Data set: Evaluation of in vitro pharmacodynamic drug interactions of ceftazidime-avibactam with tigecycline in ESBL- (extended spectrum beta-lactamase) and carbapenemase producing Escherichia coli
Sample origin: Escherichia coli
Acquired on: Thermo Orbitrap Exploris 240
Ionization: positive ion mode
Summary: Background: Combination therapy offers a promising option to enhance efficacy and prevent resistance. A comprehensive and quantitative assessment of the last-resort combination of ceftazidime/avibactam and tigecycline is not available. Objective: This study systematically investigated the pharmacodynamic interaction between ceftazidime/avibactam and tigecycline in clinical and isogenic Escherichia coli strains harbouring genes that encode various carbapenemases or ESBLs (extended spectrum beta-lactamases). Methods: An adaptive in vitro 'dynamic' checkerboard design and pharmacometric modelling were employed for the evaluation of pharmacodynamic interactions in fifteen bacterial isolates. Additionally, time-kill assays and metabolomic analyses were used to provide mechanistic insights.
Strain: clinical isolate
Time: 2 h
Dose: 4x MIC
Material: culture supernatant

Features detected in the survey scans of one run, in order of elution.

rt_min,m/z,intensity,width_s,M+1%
5.69,408.213,7.9e5,9,28
5.71,257.147,8.6e5,17,-
5.72,452.250,3.2e6,7,21
5.72,488.319,2.2e6,9,24
5.72,216.136,1.1e6,13,14
5.74,255.158,1.0e6,8,13
5.75,358.161,1.2e6,13,-
5.77,227.102,4.6e6,13,-
5.77,373.246,5.6e5,11,-
5.79,70.065,5.6e6,24,5
5.79,378.202,3.1e6,28,20
5.79,72.081,1.8e6,10,-
5.79,377.185,1.8e6,8,16
5.79,454.266,8.8e5,8,-
5.79,140.068,7.4e5,25,-
5.80,150.058,4.6e6,20,-
5.80,577.297,1.4e6,9,33
5.80,591.316,6.4e5,6,23
5.82,215.144,5.6e6,10,-
5.82,314.218,4.0e6,9,14
5.82,237.123,3.4e6,10,15
5.82,431.297,2.6e6,8,22
5.82,329.149,1.4e6,12,26
5.82,547.353,1.1e6,17,-
5.82,215.153,8.7e5,12,-
5.82,370.173,7.3e5,17,-
5.83,70.064,4.1e6,5,-
5.83,228.416,8.3e5,30,-
5.85,215.147,3.0e6,11,-
5.85,215.181,2.4e6,6,13
5.85,215.095,2.1e6,10,13
5.85,215.128,1.3e6,9,-
5.85,340.184,1.0e6,7,-
5.85,592.333,8.0e5,9,35
5.86,356.158,1.9e6,7,19
5.86,441.234,1.9e6,15,23
5.86,169.133,1.2e6,8,-
5.86,253.095,8.3e5,6,-
5.86,320.163,6.3e5,9,-
5.88,216.136,6.9e6,9,8
5.88,132.065,1.1e6,77,-
5.89,374.228,4.5e6,7,22
5.89,141.066,2.4e6,7,8
5.89,588.359,1.6e6,7,37
5.89,447.223,1.2e6,7,21
5.91,146.117,5.8e6,4,-
5.91,133.032,5.4e6,5,-
5.91,70.064,3.9e6,19,10
5.91,502.323,1.7e6,6,22
5.91,288.191,1.6e6,9,15
5.91,603.370,1.2e6,7,35
5.91,215.126,1.1e6,11,-
5.91,435.200,5.5e5,11,-
5.92,352.186,8.4e5,7,-
5.92,136.075,8.1e5,5,-
5.94,500.307,2.5e6,7,26
5.94,566.318,1.5e6,6,23
5.94,429.270,1.5e6,12,31
5.94,182.081,1.5e6,11,-
5.96,488.307,3.6e6,6,25
5.96,495.281,2.3e6,6,32
5.96,302.150,1.6e6,6,19
5.96,574.344,1.6e6,9,33
5.96,144.102,1.3e6,8,-
5.96,559.344,8.2e5,6,-
5.96,617.386,7.3e5,8,-
5.96,312.132,5.6e5,7,-
5.96,383.192,5.4e5,10,-
5.97,546.349,3.6e6,16,-
5.97,76.076,2.3e6,7,-
5.97,611.375,1.2e6,9,-
5.97,273.156,7.9e5,19,-
5.97,217.097,6.5e5,6,-
5.97,213.160,5.9e5,12,-
5.97,554.317,5.5e5,6,-
5.99,152.054,5.3e6,5,-
5.99,131.118,3.1e6,9,9
5.99,274.176,2.7e6,7,19
5.99,61.010,1.2e6,4,-
5.99,630.315,1.1e6,6,36
5.99,247.101,1.0e6,8,-
5.99,623.342,5.4e5,6,-
6.00,357.213,4.6e6,7,20
6.00,397.244,2.6e6,12,18
6.00,578.321,2.3e6,7,34
6.00,543.313,1.5e6,9,29
6.00,706.379,6.8e5,7,-
6.00,114.091,6.7e5,7,-
6.00,379.195,6.1e5,11,-
6.00,395.169,6.0e5,8,-
6.02,173.128,5.8e6,9,11
6.02,643.347,9.5e5,6,33
6.02,681.384,9.1e5,6,27
6.02,344.145,8.5e5,8,-
6.02,355.161,8.5e5,8,-
6.02,247.125,7.7e5,5,-
6.02,350.188,7.2e5,5,-
6.03,603.316,6.6e5,6,54
6.03,606.316,5.5e5,7,39
6.05,721.322,2.8e6,7,28
6.05,248.107,1.5e6,6,-
6.05,358.161,1.5e6,8,25
6.05,248.110,1.3e6,8,-
6.05,87.026,8.6e5,14,-
6.05,376.153,7.6e5,9,-
6.05,61.778,6.7e5,6,-
6.05,66.253,6.2e5,4,-
6.05,150.033,5.9e5,5,-
6.06,372.156,5.5e6,10,16
6.06,511.287,2.8e6,11,25
6.06,471.292,2.2e6,6,21
6.06,737.296,1.0e6,7,44
6.06,150.083,6.5e5,15,-
6.08,552.251,6.1e6,5,26
6.08,655.314,3.4e6,6,29
6.08,61.011,2.6e6,6,-
6.08,150.061,2.4e6,11,-
6.08,150.054,2.1e6,7,-
6.08,138.055,1.6e6,9,-
6.08,109.063,9.5e5,10,-
6.08,157.097,9.4e5,16,-
6.08,74.060,9.3e5,23,-
6.08,150.052,6.9e5,7,-
6.08,134.031,6.4e5,8,-
6.08,401.185,6.2e5,6,-
6.09,520.279,4.9e6,7,21
6.09,471.281,4.9e6,21,29
6.09,575.321,2.2e6,8,25
6.09,677.296,2.0e6,5,-
6.09,532.279,2.0e6,7,26
6.09,628.300,1.1e6,6,31
6.09,129.102,1.1e6,13,-
6.09,611.288,9.8e5,4,-
6.09,633.270,6.8e5,4,26
6.09,224.139,5.9e5,9,-
6.09,570.324,5.7e5,8,-
6.09,693.270,5.6e5,4,-
6.09,445.265,5.4e5,8,-
6.11,591.316,4.6e6,6,27
6.11,344.104,4.1e6,5,9
6.11,378.202,3.3e6,8,26
6.11,328.130,2.1e6,6,-
6.11,657.324,1.5e6,7,35
6.11,531.295,1.3e6,5,-
6.11,286.163,1.2e6,7,-
6.11,667.377,1.1e6,9,36
6.11,316.198,1.0e6,7,-
6.13,102.055,4.1e6,13,-
6.13,330.202,4.0e6,6,15
6.13,151.057,2.4e6,11,-
6.13,138.048,1.5e6,12,-
6.13,251.114,1.3e6,8,-
6.13,400.186,1.2e6,7,-
6.13,519.255,9.9e5,8,24
6.13,613.298,8.6e5,6,-
6.14,211.144,2.8e6,6,10
6.14,61.011,2.5e6,7,-
6.14,150.054,1.8e6,10,-
6.14,183.149,1.6e6,7,16
6.14,197.128,9.7e5,7,-
6.14,505.276,9.3e5,6,-
6.14,615.370,9.3e5,6,-
6.14,663.370,8.0e5,7,37
6.14,226.082,7.8e5,20,-
6.14,71.544,5.7e5,5,-
6.14,483.292,5.6e5,13,-
6.16,308.158,5.0e6,6,19
6.16,470.297,2.7e6,8,28
6.16,150.055,2.5e6,5,-
6.16,287.173,2.0e6,7,-
6.16,500.307,1.4e6,7,-
6.16,245.149,9.9e5,8,-
6.16,151.055,9.9e5,13,-
6.16,150.084,7.3e5,11,-
6.16,609.300,6.3e5,6,-
6.16,601.354,6.0e5,6,-
6.17,348.203,6.5e6,14,20
6.17,593.326,2.5e6,6,33
6.17,352.186,1.4e6,7,27
6.17,511.323,1.2e6,7,45
6.17,302.207,7.4e5,16,-
6.19,400.219,2.6e6,11,18
6.19,491.250,2.4e6,7,30
6.19,645.381,1.6e6,6,41
6.19,556.333,1.1e6,11,24
6.19,185.128,9.9e5,9,-
6.19,465.232,8.8e5,9,19
6.19,313.121,7.7e5,6,-
6.19,106.050,6.4e5,22,-
6.20,443.250,4.8e6,11,19
6.20,659.396,7.3e5,6,-
6.20,481.205,7.1e5,11,-
6.20,308.124,5.6e5,5,-
6.22,457.265,2.1e6,15,23
6.22,204.136,6.2e5,10,-
6.22,229.118,5.4e5,15,-
6.23,369.249,1.1e6,9,-
6.25,157.133,2.4e6,9,-
6.25,209.128,2.3e6,11,15
6.25,588.359,8.1e5,7,-
6.25,733.433,7.3e5,6,31
6.25,396.210,6.9e5,6,22
6.25,203.134,5.3e5,6,-
6.26,60.055,2.7e6,6,-
6.26,152.054,2.4e6,8,-
6.26,683.371,9.4e5,18,34
6.26,599.375,8.9e5,6,36
6.26,586.363,8.1e5,10,-
6.26,433.277,6.2e5,6,-
6.28,473.282,7.5e5,7,-
6.28,227.152,6.6e5,9,-
6.28,674.386,5.8e5,9,-
6.29,60.056,2.6e6,5,-
6.29,508.287,9.2e5,6,24
6.31,419.261,1.4e6,9,19
6.31,471.221,7.9e5,15,-
6.31,452.190,7.1e5,10,30
6.32,449.239,5.1e6,12,28
6.32,414.234,3.6e6,11,21
6.32,585.360,2.5e6,10,-
6.32,429.271,1.2e6,8,20
6.32,555.244,1.1e6,16,-
6.32,487.195,9.3e5,12,25
6.32,456.209,8.1e5,7,22
6.32,436.216,7.1e5,12,-
6.34,226.130,3.5e6,6,10
6.34,200.103,1.2e6,18,-
6.34,215.144,1.1e6,9,-
6.34,431.250,7.4e5,7,-
6.36,145.108,5.1e6,7,8
6.36,320.171,5.0e6,7,14
6.36,582.324,2.8e6,9,28
6.36,441.234,2.7e6,19,26
6.36,462.234,9.3e5,7,21
6.37,120.081,4.8e6,45,-
6.37,172.097,1.7e6,8,-
6.37,74.060,1.7e6,6,-
6.37,191.118,8.8e5,7,-
6.37,472.276,8.2e5,9,-
6.37,217.143,7.7e5,7,-
6.37,415.266,5.5e5,8,-
6.39,719.417,4.3e6,6,35
6.39,491.250,4.1e6,7,25
6.39,243.134,3.4e6,20,14
6.39,574.344,3.0e6,9,42
6.39,130.050,2.3e6,7,-
6.39,741.399,1.7e6,5,30
6.39,288.192,1.2e6,15,-
6.39,444.245,1.1e6,8,23
6.39,215.132,9.8e5,12,-
6.39,215.133,9.2e5,7,-
6.39,157.097,8.6e5,9,-
6.39,197.128,7.3e5,10,-
6.39,645.417,6.3e5,7,-
6.39,757.373,5.9e5,7,-
6.39,361.210,5.8e5,7,-
6.40,382.195,5.8e6,7,12
6.40,398.168,5.5e6,7,18
6.40,146.092,2.8e6,3,-
6.40,638.339,1.0e6,7,49
6.40,212.037,1.0e6,6,-
6.40,592.354,7.5e5,7,-
6.40,74.059,6.9e5,12,-
6.40,488.253,6.8e5,21,38
6.40,675.391,5.7e5,7,42
6.42,281.149,4.0e6,7,16
6.42,380.193,2.3e6,8,23
6.42,234.146,2.1e6,10,-
6.42,90.055,1.4e6,20,-
6.42,352.186,5.5e5,9,-
6.43,187.144,5.8e6,13,-
6.43,126.077,1.8e6,6,-
6.43,315.222,1.2e6,19,-
6.43,541.297,5.8e5,7,-
6.43,228.417,5.7e5,23,-
6.43,465.292,5.4e5,6,-
6.45,255.131,3.9e6,8,10
6.45,271.105,1.2e6,8,-
6.45,366.202,1.1e6,8,-
6.45,397.255,8.3e5,10,24
6.46,97.076,6.8e5,12,-
6.48,392.185,6.5e6,6,20
6.48,365.179,8.5e5,9,-
6.48,414.167,6.9e5,5,-
6.48,430.141,5.5e5,6,-
6.49,530.318,7.4e5,9,29
6.49,188.147,5.6e5,12,-
6.51,556.333,6.2e5,17,-
6.53,456.245,1.6e6,8,27
6.53,195.087,1.6e6,23,-
6.53,419.250,1.0e6,7,-
6.53,415.255,8.8e5,6,-
6.53,387.260,7.1e5,8,38
6.54,376.186,2.8e6,8,22
6.54,521.271,1.9e6,6,31
6.54,346.197,1.4e6,11,15
6.54,148.097,1.4e6,18,-
6.54,416.179,1.3e6,6,-
6.54,462.232,1.3e6,8,31
6.54,214.155,1.1e6,12,-
6.54,313.121,8.9e5,6,-
6.54,478.206,8.2e5,7,-
6.54,454.302,7.0e5,20,-
6.56,100.076,3.2e6,4,-
6.56,199.108,1.1e6,7,-
6.56,432.153,9.2e5,6,19
6.56,598.318,7.2e5,10,34
6.56,132.104,6.5e5,21,-
6.56,301.175,6.3e5,9,-
6.57,331.197,3.8e6,6,18
6.57,241.154,8.2e5,35,-
6.57,118.103,7.4e5,6,-
6.59,73.084,5.3e6,4,-
6.59,412.182,1.9e6,7,19
6.59,455.250,1.3e6,6,26
6.59,353.179,9.0e5,8,-
6.59,369.153,7.3e5,8,-
6.59,175.108,7.3e5,8,-
6.60,448.276,2.0e6,5,-
6.60,245.161,1.8e6,6,-
6.60,529.261,1.2e6,5,19
6.60,173.128,8.0e5,30,-
6.62,529.297,2.9e6,7,24
6.63,421.265,2.4e6,6,17
6.63,120.090,1.7e6,11,-
6.63,83.049,1.3e6,6,-
6.63,118.069,1.2e6,4,-
6.63,518.318,1.2e6,12,25
6.63,118.103,1.0e6,9,-
6.63,405.156,9.9e5,6,-
6.63,435.281,7.8e5,5,31
6.63,551.279,7.8e5,6,20
6.63,403.255,7.7e5,6,-
6.63,607.365,7.6e5,5,-
6.63,82.065,6.1e5,6,-
6.65,326.168,3.4e6,5,16
6.65,118.088,3.2e6,8,-
6.65,477.291,6.1e5,6,-
6.66,76.094,2.6e6,13,-
6.66,342.142,2.5e6,5,15
6.66,338.168,1.4e6,9,-
6.66,308.158,1.1e6,6,-
6.66,661.375,1.1e6,5,39
6.66,354.142,8.5e5,18,-
6.66,313.133,8.0e5,13,-
6.66,324.132,7.4e5,8,-
6.66,643.364,5.6e5,4,-
6.68,300.203,3.8e6,9,17
6.68,275.207,2.0e6,42,-
6.68,118.068,1.2e6,6,-
6.68,156.077,1.2e6,9,-
6.68,380.179,1.0e6,6,-
6.68,245.149,8.5e5,30,-
6.68,73.078,6.9e5,15,-
6.68,516.302,6.2e5,8,-
6.68,403.140,5.6e5,6,-
6.68,396.153,5.4e5,5,-
6.69,123.103,3.8e6,15,-
6.69,118.084,2.7e6,6,-
6.69,475.221,9.2e5,6,-
6.71,318.202,4.5e6,12,19
6.71,118.089,2.5e6,9,-
6.71,553.334,2.3e6,18,-
6.71,383.240,1.3e6,7,-
6.71,429.270,1.2e6,5,-
6.71,340.184,5.7e5,10,-
6.73,178.086,1.3e6,6,-
6.73,116.087,1.1e6,5,-
6.73,600.334,1.0e6,11,-
6.73,683.371,8.1e5,9,43
6.73,245.124,7.3e5,14,-
6.73,118.090,7.1e5,8,-
6.73,382.101,5.6e5,5,-
6.74,344.145,4.2e6,6,18
6.74,305.113,1.3e6,6,-
6.74,366.127,9.7e5,6,-
6.76,198.123,4.7e6,10,12
6.76,484.287,3.1e6,6,27
6.76,459.208,2.4e6,5,24
6.76,181.097,1.4e6,10,-
6.76,483.169,6.7e5,5,-
6.77,68.049,5.8e5,6,-
6.79,431.250,7.3e5,12,-
6.79,131.081,5.6e5,11,-
6.80,292.165,5.1e6,8,16
6.80,260.160,4.3e6,6,-
6.80,116.067,3.7e6,8,-
6.80,282.142,1.2e6,4,-
6.80,171.113,1.1e6,6,-
6.80,375.224,9.0e5,6,-
6.80,116.058,7.7e5,11,-
6.80,554.337,6.6e5,18,-
6.80,298.116,5.8e5,6,-
6.80,440.214,5.4e5,20,-
6.82,519.253,3.3e6,7,24
6.82,200.114,2.4e6,6,-
6.82,116.065,2.4e6,6,-
6.82,535.227,1.5e6,6,31
6.82,373.281,7.6e5,29,-
6.82,568.308,6.2e5,8,-
